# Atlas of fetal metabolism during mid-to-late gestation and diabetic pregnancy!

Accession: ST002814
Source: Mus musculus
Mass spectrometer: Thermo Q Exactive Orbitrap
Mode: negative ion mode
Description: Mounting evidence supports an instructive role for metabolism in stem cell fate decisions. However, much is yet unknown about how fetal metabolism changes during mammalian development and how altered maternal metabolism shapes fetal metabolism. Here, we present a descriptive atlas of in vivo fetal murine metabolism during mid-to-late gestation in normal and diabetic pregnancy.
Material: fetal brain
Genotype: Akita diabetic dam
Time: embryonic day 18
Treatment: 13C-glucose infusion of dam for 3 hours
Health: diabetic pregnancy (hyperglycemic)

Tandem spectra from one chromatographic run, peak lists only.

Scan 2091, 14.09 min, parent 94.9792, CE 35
strong (>30%): 76.9685 94.9791

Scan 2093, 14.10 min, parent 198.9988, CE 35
strong (>30%): 128.9954
medium (5-30%): 58.9925 68.9943 146.9861
weak (<5%): 130.9911 154.9586 180.9562

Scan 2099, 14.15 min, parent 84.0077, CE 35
strong (>30%): 58.2410 62.2815 63.8636 71.9586 74.3082 74.9707 75.1274

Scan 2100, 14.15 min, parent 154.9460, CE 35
strong (>30%): 154.9459
weak (<5%): 51.0737 60.0181 69.8929 126.1583

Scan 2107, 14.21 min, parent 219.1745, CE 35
strong (>30%): 219.1745
weak (<5%): 78.9577

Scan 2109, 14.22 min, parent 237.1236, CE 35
strong (>30%): 237.1235
medium (5-30%): 61.9868 78.9575 166.0532 193.1339 218.9102
weak (<5%): 52.9424 66.0790 94.9790 98.1268 106.8885 139.1563 199.8425

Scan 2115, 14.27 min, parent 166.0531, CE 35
strong (>30%): 79.9558 166.0529
medium (5-30%): 68.9943 122.9661
weak (<5%): 60.9917 80.9636 122.0312 140.9765

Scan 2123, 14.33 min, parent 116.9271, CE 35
strong (>30%): 116.9270
medium (5-30%): 60.9916 72.9683 73.0280 99.9242
weak (<5%): 74.9922 90.9697 100.9245

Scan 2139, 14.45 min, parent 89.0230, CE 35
strong (>30%): 89.0229
weak (<5%): 73.0102 87.0070

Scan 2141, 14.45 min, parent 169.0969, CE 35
strong (>30%): 169.0968
medium (5-30%): 52.0608 71.0122 78.9576 98.0936 125.0965 150.9368

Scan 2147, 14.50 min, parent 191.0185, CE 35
strong (>30%): 87.0073 111.0073
medium (5-30%): 57.0332 71.0121 85.0282 112.0104 129.0175 164.9378
weak (<5%): 58.8891 88.0107 168.8313

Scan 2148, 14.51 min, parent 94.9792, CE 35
strong (>30%): 76.9685 94.9791

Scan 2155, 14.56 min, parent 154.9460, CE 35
strong (>30%): 154.9460
weak (<5%): 69.9316 71.9098

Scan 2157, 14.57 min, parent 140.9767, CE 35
strong (>30%): 74.9923
medium (5-30%): 75.9930
weak (<5%): 56.9942 117.0395 118.1056 129.0639

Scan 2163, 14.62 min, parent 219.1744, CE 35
strong (>30%): 219.1745
weak (<5%): 78.9574

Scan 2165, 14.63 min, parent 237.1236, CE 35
strong (>30%): 237.1236
medium (5-30%): 166.0529 193.1335 218.9091
weak (<5%): 61.9868 68.9595 78.9576 190.8612 200.8997

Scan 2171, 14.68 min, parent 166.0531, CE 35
strong (>30%): 79.9558 166.0529
medium (5-30%): 68.9943 122.9660
weak (<5%): 56.9944 60.9917 80.9636 122.0313 140.9768

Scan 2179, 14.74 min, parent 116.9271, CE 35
strong (>30%): 116.9271
medium (5-30%): 60.9917 72.9682 73.0281 99.9243
weak (<5%): 52.9665 59.0124 74.9925 93.8836 100.9244

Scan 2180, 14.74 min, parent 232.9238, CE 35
strong (>30%): 214.9127 232.9239
medium (5-30%): 83.0487
weak (<5%): 79.0465 115.0048 214.8922

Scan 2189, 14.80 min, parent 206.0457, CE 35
strong (>30%): 166.0529
medium (5-30%): 56.9943 74.9925 79.9558 140.9641
weak (<5%): 140.9750 162.9578 172.8671 188.9386

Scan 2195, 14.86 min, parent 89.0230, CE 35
strong (>30%): 89.0229
weak (<5%): 60.9914 71.0124 73.0099 87.0073

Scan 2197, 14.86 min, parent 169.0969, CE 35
strong (>30%): 169.0969
medium (5-30%): 71.0122 125.0950 140.1160 142.1223 146.1559

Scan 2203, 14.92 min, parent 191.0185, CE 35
strong (>30%): 87.0072 111.0073
medium (5-30%): 57.0332 71.0122 85.0279 112.0105 122.8668 129.0175 164.9375 168.9599

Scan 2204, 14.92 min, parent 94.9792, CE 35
strong (>30%): 76.9685 94.9791

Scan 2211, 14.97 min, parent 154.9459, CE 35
strong (>30%): 154.9460
weak (<5%): 62.9079 107.9594

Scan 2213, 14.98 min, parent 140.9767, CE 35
strong (>30%): 74.9923
medium (5-30%): 75.9930
weak (<5%): 56.9943 65.0313 96.9583 117.0397 122.9665

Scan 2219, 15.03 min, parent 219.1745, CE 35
strong (>30%): 219.1744
weak (<5%): 78.9574

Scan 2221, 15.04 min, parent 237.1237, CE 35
strong (>30%): 237.1237
medium (5-30%): 61.9868 166.0527 193.1335 218.9096
weak (<5%): 54.9864 65.0589 77.9960 78.9575 98.9040 98.9263 196.8624

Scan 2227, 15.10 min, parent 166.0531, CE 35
strong (>30%): 79.9558 166.0529
medium (5-30%): 68.9943 122.9661
weak (<5%): 60.9916 80.9635 122.0315 140.9764

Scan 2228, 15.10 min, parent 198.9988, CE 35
strong (>30%): 128.9953
medium (5-30%): 58.9924 68.9943 146.9861 154.9587
weak (<5%): 78.9576 130.9911
